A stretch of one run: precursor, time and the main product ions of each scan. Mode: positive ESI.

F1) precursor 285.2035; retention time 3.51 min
119.0889 (1), 120.0852 (1), 133.1037 (1), 141.0746 (1), 144.0812 (1), 157.0983 (1), 159.0878 (1), 165.1230 (1), 167.0856 (1), 170.1017 (1), 180.0723 (1), 183.1212 (1), 184.1343 (6), 186.1075 (1), 191.1015 (1), 202.1109 (1), 216.1057 (27), 285.2033 (100)

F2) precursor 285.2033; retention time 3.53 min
99.0323 (1), 105.0772 (1), 107.0900 (2), 120.0859 (1), 123.1225 (2), 124.0430 (1), 156.0862 (1), 165.1039 (1), 170.1052 (1), 172.0645 (1), 184.1356 (8), 185.0743 (2), 185.1319 (1), 214.1203 (1), 216.1068 (32), 217.1112 (2), 241.1034 (1), 285.2040 (100)

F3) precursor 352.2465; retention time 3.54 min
100.1177 (13), 114.1326 (50), 115.1362 (4), 120.0840 (12), 132.0840 (18), 133.0880 (2), 135.0840 (2), 156.1039 (1), 175.1213 (10), 185.1067 (5), 192.1035 (100), 193.1062 (13), 233.1651 (11), 234.1717 (2), 253.1624 (2), 261.1621 (3), 285.1894 (4), 302.2155 (4)

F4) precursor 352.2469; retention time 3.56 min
100.1173 (36), 101.1207 (4), 114.1320 (100), 115.1348 (7), 120.0846 (20), 132.0838 (5), 175.1208 (15), 185.1037 (11), 188.0718 (2), 192.1032 (33), 193.1064 (3), 233.1646 (27), 234.1693 (3), 241.1894 (3), 253.1701 (4), 261.1593 (8), 285.1893 (5), 302.2201 (8)

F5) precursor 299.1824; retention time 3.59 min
98.0994 (6), 108.0938 (8), 109.0529 (6), 110.0729 (13), 120.0584 (6), 133.0294 (7), 145.1111 (5), 172.0340 (6), 177.1352 (7), 179.1212 (7), 186.1032 (8), 192.0695 (8), 224.0684 (6), 227.1197 (9), 237.1132 (6), 263.1517 (5), 287.0657 (6), 299.1817 (100)

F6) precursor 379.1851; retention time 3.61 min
107.0916 (1), 120.0846 (1), 123.0519 (1), 166.0521 (20), 178.0523 (26), 179.0536 (3), 192.0689 (2), 204.0685 (1), 220.0623 (4), 220.0977 (100), 221.1016 (11), 222.0777 (2), 222.1061 (1), 232.0582 (2), 234.1130 (59), 235.1186 (6), 236.1228 (1)

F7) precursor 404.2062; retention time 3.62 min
120.0878 (16), 136.0801 (9), 140.0714 (9), 144.0827 (13), 166.0505 (12), 170.0636 (17), 213.1247 (30), 220.0990 (100), 221.0996 (19), 224.0367 (13), 248.0918 (74), 249.0955 (14), 259.0824 (9), 275.0754 (10), 289.0933 (11), 358.1736 (13), 385.1529 (60), 402.1642 (11)

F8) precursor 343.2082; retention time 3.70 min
109.1072 (2), 135.1237 (2), 143.0340 (6), 167.0850 (2), 168.0748 (2), 198.1859 (7), 212.1016 (2), 233.0663 (2), 240.0711 (2), 253.0833 (2), 259.0785 (2), 266.0810 (2), 292.1979 (2), 307.0683 (2), 307.1863 (3), 325.1960 (16), 341.2015 (2), 343.2078 (100)

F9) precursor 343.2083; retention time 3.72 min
95.0902 (4), 120.0843 (5), 129.0556 (5), 143.0360 (8), 149.0954 (4), 164.0365 (4), 165.0216 (13), 184.1014 (7), 198.1855 (10), 224.1371 (4), 238.0774 (4), 240.0657 (9), 248.0749 (4), 266.0830 (48), 267.0799 (5), 268.1020 (4), 325.2000 (5), 343.2091 (100)

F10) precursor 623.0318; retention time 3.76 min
289.9441 (7), 329.9586 (5), 331.9532 (12), 351.9598 (8), 353.9564 (5), 393.9699 (25), 395.9668 (5), 413.9757 (17), 415.9708 (14), 455.9865 (22), 457.9818 (6), 475.9924 (23), 477.9880 (43), 478.9875 (5), 540.0053 (100), 541.0066 (13), 558.0160 (35), 623.0316 (90)

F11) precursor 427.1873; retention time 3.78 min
120.0839 (4), 158.1179 (4), 166.0523 (19), 177.0959 (3), 178.0523 (43), 179.0587 (5), 184.1711 (7), 192.0667 (3), 199.0870 (3), 202.1086 (3), 207.0534 (4), 209.1178 (3), 215.0865 (3), 216.1193 (3), 234.1125 (100), 235.1164 (21), 236.1237 (3), 309.0864 (5)

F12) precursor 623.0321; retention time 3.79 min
269.9371 (5), 289.9431 (7), 331.9538 (11), 351.9597 (8), 353.9565 (4), 373.9630 (4), 393.9697 (24), 395.9669 (4), 413.9756 (13), 415.9730 (14), 455.9864 (21), 457.9826 (6), 475.9930 (24), 477.9887 (39), 540.0054 (100), 541.0085 (12), 558.0150 (33), 623.0320 (91)

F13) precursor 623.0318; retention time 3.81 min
289.9435 (7), 290.9277 (5), 291.9391 (5), 331.9536 (10), 351.9608 (8), 373.9621 (6), 393.9692 (23), 413.9758 (15), 415.9719 (14), 455.9870 (20), 457.9831 (6), 475.9915 (25), 477.9888 (43), 478.9877 (6), 540.0058 (100), 541.0085 (12), 558.0165 (33), 623.0324 (92)

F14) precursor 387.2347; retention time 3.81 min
102.0725 (1), 120.0846 (1), 135.0829 (1), 156.0711 (1), 173.0820 (1), 178.0567 (1), 187.0599 (14), 189.0612 (1), 234.0724 (1), 268.0997 (1), 313.1575 (1), 329.2291 (3), 351.2185 (2), 352.2129 (1), 369.2233 (26), 370.2273 (3), 371.2279 (1), 387.2342 (100)

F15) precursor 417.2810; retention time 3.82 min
110.0774 (1), 116.0732 (1), 121.0892 (1), 129.1053 (1), 170.0829 (1), 193.0950 (1), 213.1302 (1), 217.1057 (3), 218.1113 (1), 234.1075 (1), 255.0732 (1), 256.0956 (2), 302.0992 (10), 303.1017 (2), 304.1020 (1), 415.1813 (3), 415.2475 (1), 417.2819 (100)

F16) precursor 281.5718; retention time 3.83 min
120.0504 (20), 144.0466 (13), 159.0586 (18), 213.0638 (19), 223.0696 (18), 227.0807 (16), 231.0691 (14), 234.1152 (14), 237.0655 (32), 238.0489 (14), 238.0715 (16), 239.0603 (19), 245.0662 (19), 251.0718 (47), 252.0761 (100), 253.0723 (20), 255.0807 (25), 256.0812 (19)

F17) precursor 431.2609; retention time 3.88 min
151.1131 (3), 184.1737 (7), 194.1174 (2), 217.1054 (9), 219.1113 (2), 231.0853 (14), 253.1633 (2), 270.2047 (3), 271.1096 (3), 293.2063 (3), 318.0831 (2), 373.2546 (4), 395.2372 (7), 413.1544 (4), 413.2510 (36), 414.2545 (6), 429.1229 (3), 431.2592 (100)

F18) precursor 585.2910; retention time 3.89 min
116.0750 (6), 170.0595 (3), 178.0468 (4), 209.1610 (2), 213.1249 (78), 214.1273 (11), 220.0968 (2), 232.0977 (100), 233.1005 (13), 234.1132 (24), 317.1846 (5), 325.1696 (2), 345.1772 (11), 346.1861 (2), 452.1841 (3), 483.2984 (2), 540.3282 (2), 558.0084 (4)

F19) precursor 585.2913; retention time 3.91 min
116.0751 (3), 133.0509 (3), 178.0487 (10), 183.1158 (5), 213.1264 (89), 214.1267 (12), 232.0981 (100), 233.1009 (14), 234.1107 (10), 235.1125 (3), 241.0842 (7), 258.1176 (4), 273.0655 (3), 317.1837 (7), 345.1837 (6), 346.1817 (7), 558.0090 (5), 583.2712 (4)

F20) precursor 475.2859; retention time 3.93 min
116.0747 (2), 152.0609 (2), 155.0798 (2), 185.0986 (2), 217.1063 (6), 261.1301 (2), 267.1318 (2), 275.1103 (100), 276.1142 (14), 363.1943 (3), 383.2078 (2), 399.2650 (5), 439.2645 (20), 440.2772 (3), 457.2774 (60), 458.2785 (17), 459.2756 (4), 475.2863 (98)

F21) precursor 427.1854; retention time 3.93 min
166.0544 (2), 178.0520 (50), 179.0551 (6), 192.0667 (16), 193.0687 (2), 194.0776 (1), 198.1829 (1), 213.1255 (2), 234.1132 (100), 235.1175 (13), 236.0561 (4), 236.1187 (2), 264.0695 (2), 266.0826 (25), 267.0815 (7), 268.0857 (1), 278.1090 (2), 408.1003 (1)

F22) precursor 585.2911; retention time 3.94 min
116.0747 (5), 178.0520 (6), 204.1033 (1), 213.1241 (87), 214.1249 (10), 232.0970 (100), 233.1020 (10), 234.1120 (18), 235.1194 (2), 236.1187 (2), 237.1572 (3), 241.0788 (2), 258.1091 (2), 317.1857 (4), 318.1845 (1), 345.1783 (14), 373.1749 (6), 558.0237 (2)

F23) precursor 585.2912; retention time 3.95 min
116.0749 (6), 156.0702 (1), 166.0513 (2), 178.0520 (6), 213.1246 (100), 214.1289 (13), 215.1327 (1), 232.0983 (98), 233.1017 (11), 234.1118 (21), 235.1139 (2), 237.1621 (1), 317.1828 (9), 345.1790 (13), 346.1844 (2), 352.0888 (1), 373.1677 (3), 558.0190 (4)

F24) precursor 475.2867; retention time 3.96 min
109.0673 (5), 133.1050 (6), 144.0839 (6), 170.0588 (7), 213.1624 (6), 220.1065 (6), 234.1209 (8), 257.1530 (6), 261.1331 (13), 275.1105 (86), 276.1119 (11), 302.0932 (6), 417.2851 (8), 439.2712 (10), 457.2753 (44), 458.2838 (11), 473.2715 (5), 475.2878 (100)

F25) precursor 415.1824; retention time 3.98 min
109.1038 (7), 120.0801 (11), 123.0811 (7), 178.0549 (7), 198.1867 (8), 211.1087 (8), 213.0682 (8), 214.1229 (9), 222.0364 (11), 234.1091 (7), 256.0989 (13), 258.9936 (7), 302.1003 (100), 324.6707 (8), 357.1207 (7), 371.1165 (7), 413.2443 (7), 415.1833 (31)

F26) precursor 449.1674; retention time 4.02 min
110.0749 (11), 120.0875 (5), 124.0409 (5), 136.0647 (16), 149.1012 (6), 156.1342 (5), 159.0443 (5), 260.0969 (4), 261.1216 (5), 268.1008 (11), 269.1011 (5), 290.0684 (11), 318.0836 (4), 336.0836 (100), 337.0926 (16), 338.0875 (6), 344.0767 (5), 449.1677 (32)

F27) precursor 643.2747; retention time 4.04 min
138.0567 (4), 213.1257 (14), 235.1055 (7), 268.0982 (5), 296.0964 (4), 336.0860 (8), 348.1861 (5), 403.1600 (10), 404.1600 (5), 431.1584 (3), 449.1670 (11), 530.2225 (6), 546.2217 (30), 547.2287 (5), 602.0226 (5), 615.2692 (3), 622.0307 (6), 643.2733 (100)

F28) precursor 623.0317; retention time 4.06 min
116.0750 (7), 213.1240 (73), 214.1273 (10), 268.0967 (77), 269.0996 (14), 296.0916 (22), 331.9536 (12), 351.9586 (10), 393.9697 (24), 413.9760 (15), 415.9713 (11), 455.9862 (20), 475.9927 (20), 477.9880 (41), 540.0060 (100), 541.0101 (13), 558.0164 (35), 623.0315 (98)

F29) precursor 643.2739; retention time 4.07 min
120.0868 (8), 206.0807 (21), 235.1075 (9), 258.0862 (7), 279.1686 (9), 318.0701 (7), 363.1544 (10), 403.1627 (19), 431.1586 (6), 449.1671 (11), 510.2228 (30), 511.2246 (17), 546.2190 (37), 547.2340 (7), 602.0166 (13), 622.0215 (12), 641.3129 (20), 643.2716 (100)

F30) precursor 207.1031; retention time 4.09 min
95.0561 (10), 106.0792 (6), 107.0520 (9), 109.0350 (100), 110.0386 (13), 112.0546 (6), 123.0461 (15), 125.0660 (7), 125.1013 (9), 128.0626 (6), 151.1086 (6), 156.0960 (6), 181.0835 (7), 189.0958 (6), 193.0379 (6)

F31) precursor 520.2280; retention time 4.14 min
133.0532 (52), 144.0827 (78), 145.0862 (12), 153.1030 (11), 183.0910 (11), 190.0724 (17), 198.1833 (10), 199.1087 (100), 200.0559 (66), 227.1041 (18), 228.0526 (14), 232.1009 (12), 233.1510 (11), 234.1154 (10), 331.1439 (43), 359.1458 (42), 361.1320 (15), 377.1630 (14)

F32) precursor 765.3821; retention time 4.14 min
147.0779 (11), 208.1093 (5), 227.1012 (7), 244.1306 (100), 245.1312 (12), 246.1374 (6), 266.0842 (6), 268.0968 (23), 269.0954 (8), 296.0926 (50), 297.0928 (13), 357.2127 (7), 409.1708 (20), 410.1791 (5), 411.1857 (5), 422.1766 (7), 423.1725 (5), 423.2475 (8)

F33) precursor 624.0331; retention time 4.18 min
331.9531 (2), 393.9701 (3), 413.9758 (2), 415.9724 (2), 455.9868 (3), 475.9922 (3), 477.9894 (6), 540.0060 (14), 541.0076 (2), 558.0165 (5), 622.0291 (100), 624.0360 (2)

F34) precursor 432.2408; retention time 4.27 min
114.1342 (3), 120.0853 (3), 125.0987 (5), 127.0772 (3), 130.1255 (7), 131.1288 (3), 132.0834 (6), 135.1236 (3), 149.0966 (3), 198.1863 (100), 199.1895 (13), 209.1209 (6), 216.1057 (4), 229.1966 (3), 258.1500 (6), 275.1876 (3), 413.2535 (5), 430.2620 (4)

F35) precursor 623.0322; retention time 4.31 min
289.9415 (7), 291.9379 (5), 331.9524 (11), 351.9588 (8), 353.9528 (6), 393.9694 (23), 395.9666 (5), 413.9770 (14), 415.9720 (14), 455.9861 (19), 457.9831 (7), 475.9924 (22), 477.9888 (40), 478.9877 (5), 540.0054 (100), 541.0089 (14), 558.0159 (32), 623.0322 (97)

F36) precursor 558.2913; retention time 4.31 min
118.0953 (2), 183.1113 (2), 194.1198 (3), 226.1524 (2), 245.0670 (2), 247.1342 (3), 256.0798 (2), 291.1936 (2), 297.0145 (2), 380.2409 (4), 408.2379 (56), 409.2402 (15), 410.2397 (3), 426.1711 (3), 426.2474 (100), 427.2525 (17), 428.2588 (2), 437.1066 (2)

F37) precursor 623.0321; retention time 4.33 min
289.9438 (6), 329.9581 (5), 331.9529 (13), 351.9591 (8), 353.9534 (5), 373.9622 (5), 393.9699 (20), 413.9771 (15), 415.9711 (13), 455.9861 (19), 457.9839 (6), 475.9932 (22), 477.9894 (43), 540.0057 (100), 541.0094 (12), 558.0173 (32), 559.0200 (5), 623.0322 (88)

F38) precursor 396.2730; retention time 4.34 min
120.0778 (12), 124.0818 (12), 163.1156 (19), 164.1484 (14), 175.0991 (13), 222.1480 (13), 224.0398 (12), 224.1652 (94), 225.1689 (19), 243.0585 (15), 252.1613 (15), 253.0757 (20), 254.1757 (12), 271.0843 (13), 282.1723 (12), 332.2187 (16), 378.2259 (30), 396.2727 (100)

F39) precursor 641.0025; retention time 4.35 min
95.0490 (20), 120.0865 (27), 140.0688 (16), 163.1136 (25), 166.0501 (15), 213.1258 (18), 220.0639 (16), 220.0939 (16), 235.0163 (16), 242.1477 (20), 399.0018 (17), 497.3247 (18), 509.2382 (20), 562.0344 (18), 564.1174 (16), 565.2522 (17), 602.0152 (100), 603.0189 (33)

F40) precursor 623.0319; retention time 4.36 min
289.9437 (8), 331.9526 (11), 351.9593 (7), 353.9545 (4), 393.9685 (21), 413.9770 (13), 415.9716 (15), 455.9871 (20), 457.9838 (6), 475.9920 (20), 477.9877 (36), 478.9890 (4), 540.0057 (99), 541.0086 (12), 558.0154 (33), 623.0316 (100)

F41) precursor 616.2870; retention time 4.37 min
125.1019 (25), 136.0826 (17), 162.0227 (33), 179.0517 (58), 226.0929 (15), 233.0581 (100), 245.1866 (27), 275.1999 (16), 291.1932 (59), 292.1974 (20), 308.0929 (18), 323.1735 (23), 329.1150 (16), 366.2128 (55), 451.2227 (23), 469.2348 (52), 470.2414 (27), 541.2491 (15)

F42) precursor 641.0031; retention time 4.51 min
143.1255 (17), 146.0960 (20), 229.1545 (14), 269.1012 (29), 273.1579 (14), 296.0839 (26), 379.2325 (16), 446.1465 (14), 465.2117 (16), 467.6560 (15), 512.2713 (14), 540.0009 (15), 557.7230 (16), 598.0659 (16), 602.0272 (100), 603.0018 (23), 639.4035 (14), 640.9972 (23)

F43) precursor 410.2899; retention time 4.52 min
96.0872 (9), 100.0805 (11), 121.0712 (11), 126.0980 (10), 150.0968 (10), 154.0903 (11), 157.0890 (11), 167.1182 (11), 178.0498 (13), 212.1738 (11), 236.1163 (11), 238.1812 (100), 239.1802 (15), 240.1625 (10), 266.1787 (10), 268.1843 (10), 277.1001 (9), 410.2873 (75)

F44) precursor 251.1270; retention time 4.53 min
107.0900 (5), 121.0149 (10), 121.0348 (45), 140.0363 (7), 149.0628 (100), 149.1023 (7), 150.0651 (17), 151.9883 (5), 163.1148 (7), 166.9999 (5), 174.0824 (6), 175.0435 (6), 177.0920 (6), 192.0894 (6), 195.1142 (6), 203.0755 (6), 205.1227 (35)

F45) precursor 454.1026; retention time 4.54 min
102.0982 (5), 109.1043 (5), 110.0753 (8), 130.0585 (6), 134.1042 (6), 145.0989 (6), 156.0799 (6), 239.1035 (6), 342.0919 (10), 343.0875 (12), 396.0872 (5), 402.0853 (6), 411.0843 (31), 412.0848 (13), 426.1096 (100), 427.1064 (18), 441.0981 (5), 454.0999 (59)

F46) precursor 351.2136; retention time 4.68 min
107.0620 (8), 123.1202 (7), 133.1026 (7), 135.1197 (7), 145.0589 (7), 146.0634 (7), 159.0993 (8), 195.1384 (9), 202.1124 (12), 229.0699 (10), 235.1453 (9), 246.8963 (7), 254.9205 (8), 257.1414 (7), 328.0691 (8), 333.1908 (12), 349.2027 (7), 351.2139 (100)

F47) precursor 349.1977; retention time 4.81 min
103.0444 (6), 123.1178 (5), 136.1180 (5), 145.0666 (5), 148.0396 (9), 149.1371 (5), 159.0936 (5), 175.0321 (5), 202.1088 (11), 229.0735 (5), 231.0518 (5), 247.0953 (5), 249.1042 (8), 250.1131 (6), 291.1924 (5), 333.1992 (6), 347.1799 (5), 349.1986 (100)

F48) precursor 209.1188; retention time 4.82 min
95.0591 (6), 107.0551 (29), 108.0587 (5), 109.0812 (4), 117.0725 (6), 119.0478 (6), 139.9831 (6), 145.1043 (5), 145.9786 (4), 149.1327 (5), 150.0649 (5), 151.0408 (6), 168.9863 (6), 172.9543 (5), 177.0217 (4), 209.1187 (100)

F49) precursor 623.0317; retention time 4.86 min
289.9435 (6), 290.9264 (4), 291.9386 (4), 331.9527 (12), 351.9615 (9), 353.9563 (5), 393.9700 (21), 413.9754 (13), 415.9729 (14), 455.9858 (18), 457.9811 (6), 475.9927 (22), 477.9880 (37), 478.9848 (5), 540.0054 (100), 541.0070 (11), 558.0165 (35), 623.0315 (91)

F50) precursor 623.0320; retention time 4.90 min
269.9380 (5), 289.9428 (7), 331.9535 (13), 351.9581 (10), 353.9549 (6), 393.9694 (26), 395.9658 (6), 413.9770 (16), 415.9715 (16), 455.9882 (22), 457.9810 (7), 475.9924 (21), 477.9890 (43), 478.9851 (5), 540.0058 (100), 541.0091 (13), 558.0172 (36), 623.0323 (91)

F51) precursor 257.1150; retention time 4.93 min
130.0717 (3), 131.0393 (3), 155.0621 (3), 158.0633 (18), 159.0735 (3), 183.0650 (9), 187.0178 (3), 190.0474 (4), 199.0697 (4), 200.0749 (10), 212.0726 (19), 213.0731 (10), 214.0594 (3), 227.0616 (3), 228.0652 (100), 229.0688 (11), 254.0536 (3), 255.0479 (4)

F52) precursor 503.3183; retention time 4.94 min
149.0683 (4), 194.1633 (3), 198.1856 (5), 202.0930 (3), 204.0651 (3), 206.0966 (4), 237.1186 (3), 261.1358 (8), 265.0364 (3), 291.1754 (3), 299.2031 (3), 319.1362 (100), 320.1389 (16), 427.2977 (9), 431.2604 (4), 485.3061 (65), 486.3144 (22), 503.3183 (66)

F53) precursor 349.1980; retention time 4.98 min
105.0033 (6), 113.0444 (5), 123.1182 (5), 136.1238 (6), 201.0831 (6), 202.1071 (15), 207.0971 (5), 219.0739 (9), 226.0761 (5), 233.0606 (5), 241.0605 (5), 243.9399 (5), 253.0771 (8), 301.1123 (6), 331.1574 (22), 333.1593 (6), 333.2116 (6), 347.1814 (100)

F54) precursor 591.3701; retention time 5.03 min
136.0796 (4), 166.0904 (2), 168.0886 (2), 225.1156 (2), 239.1436 (7), 240.1583 (2), 259.1693 (2), 285.1473 (6), 349.1909 (3), 398.2177 (4), 400.2359 (2), 407.1900 (16), 533.3688 (4), 573.2957 (3), 573.3613 (32), 574.3672 (9), 575.3571 (5), 591.3710 (100)

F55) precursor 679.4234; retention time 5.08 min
245.0631 (3), 263.0769 (3), 349.1686 (3), 351.1729 (2), 351.2070 (4), 352.2220 (5), 353.2022 (3), 367.1789 (10), 371.1788 (3), 373.2019 (5), 385.1844 (7), 474.2634 (2), 495.2436 (5), 621.4130 (3), 661.4088 (11), 662.4188 (3), 664.4230 (3), 679.4235 (100)

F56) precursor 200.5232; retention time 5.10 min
105.0750 (4), 107.0523 (5), 117.0624 (5), 123.1209 (5), 130.0836 (4), 131.0542 (4), 140.1457 (5), 144.0605 (18), 145.0670 (84), 145.1019 (14), 146.1129 (4), 155.0851 (8), 158.0758 (31), 159.0796 (9), 171.1306 (8), 173.0971 (100), 174.1048 (8), 192.1288 (4)

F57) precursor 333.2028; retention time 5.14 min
116.9861 (2), 117.0761 (3), 133.1058 (2), 137.0328 (1), 157.0209 (1), 159.0345 (2), 189.0443 (5), 197.1322 (1), 203.0597 (2), 207.0491 (1), 231.0539 (3), 233.1123 (2), 243.0948 (2), 249.0687 (2), 251.1043 (2), 259.0871 (3), 331.1553 (3), 333.2024 (100)

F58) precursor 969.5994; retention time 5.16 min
349.1688 (8), 350.1700 (2), 351.1805 (2), 355.1871 (3), 365.1657 (2), 367.1794 (25), 368.1811 (6), 369.1920 (4), 370.1989 (2), 385.1884 (21), 386.1944 (4), 641.3661 (3), 659.2922 (2), 659.3831 (100), 660.3889 (34), 661.3932 (12), 662.3926 (5), 663.3984 (2)

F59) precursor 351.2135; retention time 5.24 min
109.0362 (2), 128.9893 (3), 163.0385 (3), 176.0745 (2), 202.1146 (3), 209.0502 (3), 211.0606 (2), 211.0962 (21), 227.0565 (2), 245.0245 (2), 245.0733 (9), 246.0714 (4), 249.0705 (4), 256.0006 (3), 263.0954 (3), 333.1742 (3), 349.1926 (3), 351.2122 (100)

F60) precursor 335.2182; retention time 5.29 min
99.0494 (11), 123.1201 (5), 146.0950 (5), 148.0854 (7), 149.1011 (6), 157.0907 (7), 175.0784 (17), 176.1451 (14), 179.0564 (6), 179.1071 (13), 202.1072 (12), 203.1199 (8), 221.0933 (6), 251.0965 (7), 317.2020 (11), 331.2173 (7), 333.2018 (45), 335.2161 (100)

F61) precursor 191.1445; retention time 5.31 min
103.0590 (9), 107.0544 (100), 107.0940 (2), 108.0562 (15), 119.0897 (3), 121.0697 (29), 124.9940 (2), 127.0891 (2), 135.0838 (6), 136.0861 (4), 146.0614 (3), 149.0897 (3), 161.0983 (6), 162.0524 (2), 163.0514 (2), 165.0702 (3), 175.0663 (3)

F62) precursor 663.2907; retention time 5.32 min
333.2050 (69), 334.2047 (43), 335.2178 (27), 337.2337 (100), 337.2728 (71), 338.2383 (17), 338.2756 (19), 347.1887 (9), 348.1826 (5), 349.1960 (49), 350.2003 (23), 351.2104 (11), 355.1845 (24), 364.0929 (9), 367.1795 (32), 368.1813 (12), 369.1939 (8), 371.2052 (6)

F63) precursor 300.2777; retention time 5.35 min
105.0761 (9), 121.0354 (10), 140.1470 (100), 141.1470 (20), 149.0630 (13), 167.0743 (18), 171.1283 (11), 189.0425 (12), 195.1017 (21), 209.1543 (17), 231.0544 (9), 235.1687 (25), 263.7321 (15), 265.0743 (14), 283.0840 (20), 283.3201 (11), 295.1226 (9), 298.3108 (13)

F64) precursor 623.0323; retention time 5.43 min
287.9468 (5), 289.9449 (6), 331.9529 (9), 333.9477 (5), 351.9585 (8), 353.9535 (5), 393.9707 (21), 413.9750 (13), 415.9709 (12), 455.9874 (21), 457.9843 (7), 475.9922 (21), 477.9877 (39), 478.9888 (4), 540.0054 (100), 541.0070 (11), 558.0161 (34), 623.0322 (94)

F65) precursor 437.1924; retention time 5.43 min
142.0512 (3), 149.0648 (4), 166.1289 (3), 198.1147 (8), 212.1302 (22), 222.1871 (17), 233.0764 (3), 240.1925 (5), 245.0708 (11), 245.1889 (3), 247.0980 (3), 263.0752 (5), 266.1720 (3), 267.0515 (4), 268.1907 (47), 303.1203 (7), 422.2887 (4), 437.1908 (100)

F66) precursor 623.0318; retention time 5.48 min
287.9463 (4), 289.9414 (8), 331.9536 (10), 351.9607 (8), 353.9560 (5), 393.9698 (21), 413.9747 (15), 415.9704 (15), 455.9876 (19), 457.9837 (6), 475.9932 (22), 477.9888 (43), 478.9890 (5), 540.0048 (100), 541.0068 (10), 558.0154 (34), 559.0209 (4), 623.0316 (97)

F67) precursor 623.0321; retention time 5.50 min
282.2794 (6), 289.9429 (5), 291.9390 (5), 300.2879 (8), 318.2993 (35), 331.9530 (11), 351.9586 (8), 393.9706 (20), 413.9765 (13), 415.9716 (14), 455.9875 (18), 457.9852 (6), 475.9934 (23), 477.9895 (38), 540.0055 (98), 541.0076 (12), 558.0174 (31), 623.0329 (100)

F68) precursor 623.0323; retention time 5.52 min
287.9497 (4), 289.9424 (6), 318.2994 (13), 331.9539 (11), 333.9496 (4), 351.9616 (9), 393.9684 (22), 413.9746 (13), 415.9709 (13), 455.9884 (16), 457.9818 (6), 475.9942 (21), 477.9891 (35), 478.9886 (5), 540.0054 (92), 541.0090 (10), 558.0179 (30), 623.0317 (100)

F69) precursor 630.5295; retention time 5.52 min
252.2715 (2), 264.2659 (1), 265.2531 (2), 270.2823 (4), 282.2777 (21), 283.2826 (7), 284.2741 (1), 300.2889 (27), 301.2932 (8), 302.2956 (1), 318.2994 (100), 319.3022 (25), 320.3032 (2), 335.2170 (1)

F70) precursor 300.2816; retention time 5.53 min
95.0952 (11), 140.1454 (100), 141.1502 (15), 202.1040 (11), 209.1514 (17), 235.1670 (28), 250.2556 (21), 254.2922 (11), 261.1916 (14), 262.2513 (11), 270.2768 (34), 280.2631 (62), 281.2675 (25), 282.2807 (84), 282.3192 (19), 283.2789 (17), 284.2947 (26), 298.3146 (13)

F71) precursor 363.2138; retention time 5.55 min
161.0993 (2), 173.1261 (2), 178.1404 (2), 181.1053 (2), 197.0795 (3), 203.0672 (3), 238.0890 (2), 242.0421 (2), 249.1135 (3), 273.1825 (2), 301.2220 (2), 313.1778 (26), 314.1890 (8), 331.1851 (22), 345.2032 (5), 346.1947 (2), 361.1927 (3), 363.2122 (100)

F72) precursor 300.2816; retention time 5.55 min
123.1201 (15), 140.1233 (13), 140.1459 (100), 141.1512 (14), 209.1492 (51), 235.1678 (38), 240.1003 (10), 250.2618 (10), 252.2661 (9), 261.1887 (14), 263.7270 (13), 280.2664 (18), 281.2613 (10), 282.2811 (35), 282.3174 (10), 283.2824 (14), 298.3124 (31), 300.2837 (23)

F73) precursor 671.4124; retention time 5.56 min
159.0963 (2), 194.1180 (1), 313.1760 (7), 331.1423 (2), 331.1866 (68), 332.1877 (11), 333.1914 (3), 335.2172 (27), 336.2142 (2), 345.1974 (2), 357.1996 (18), 358.2022 (3), 363.1337 (1), 363.2134 (100), 364.2172 (17), 365.1636 (2), 365.2208 (5), 369.1966 (2)

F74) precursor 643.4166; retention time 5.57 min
331.1884 (65), 332.1911 (16), 333.1960 (6), 334.0833 (1), 335.2189 (100), 336.2220 (18), 337.2284 (2), 337.2791 (1), 602.0206 (1)

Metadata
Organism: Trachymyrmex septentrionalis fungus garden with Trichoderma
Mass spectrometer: impact
Treatment: Trichoderma sp. JKS1884
Extract: dichloromethane-methanol 2:1
Material: fungus garden
Data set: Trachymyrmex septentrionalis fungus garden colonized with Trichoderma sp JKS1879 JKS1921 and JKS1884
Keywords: Fungus garden, Trichoderma
